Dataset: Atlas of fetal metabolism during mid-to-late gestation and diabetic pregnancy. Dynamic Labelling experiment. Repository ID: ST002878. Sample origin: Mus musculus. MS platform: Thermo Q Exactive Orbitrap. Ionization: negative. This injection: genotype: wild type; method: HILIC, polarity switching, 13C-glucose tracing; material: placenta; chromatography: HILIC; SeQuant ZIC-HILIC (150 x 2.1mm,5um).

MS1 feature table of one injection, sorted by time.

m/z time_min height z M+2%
417.1787 0.48 2.4e4 - -
226.0088 0.59 2.8e4 - -
318.8757 0.59 1.2e4 - -
94.9237 0.59 9.5e3 - -
278.8939 0.59 8.1e3 - -
435.0990 0.59 7.9e3 - -
316.8787 0.65 2.6e4 - -
125.8989 0.65 1.9e4 - -
328.1670 0.65 1.8e4 - -
246.8970 0.65 8.2e3 - -
246.0563 0.71 1.9e5 - -
248.0533 0.71 6.7e4 - -
92.9266 0.71 1.4e4 - -
167.8355 0.71 1.2e4 - -
330.9181 0.71 9.3e3 - -
314.9045 0.71 7.9e3 - -
180.9248 0.76 9.0e3 - -
209.9330 0.76 7.5e3 - -
232.9236 0.82 5.1e4 - -
210.9305 0.82 2.9e4 - -
286.9112 0.82 2.0e4 - -
193.0493 0.82 8.6e3 - -
419.1750 0.82 8.0e3 - -
151.0499 0.82 7.4e3 - -
208.9334 0.87 6.1e4 - -
288.9081 0.87 1.0e4 - -
297.0460 0.93 7.8e3 - -
196.9019 0.98 8.0e3 - -
158.0809 0.98 8.0e3 - -
361.0028 1.04 7.7e3 - -
167.0525 1.10 2.9e4 - -
247.1366 1.10 9.0e3 - -
394.1524 1.10 8.0e3 - -
406.9006 1.10 7.7e3 - -
492.9897 1.15 8.9e3 - -
336.9845 1.15 7.5e3 - -
290.0284 1.21 4.1e4 - -
233.9232 1.21 8.8e3 - -
156.9537 1.26 8.1e3 - -
82.9595 1.26 7.9e3 - -
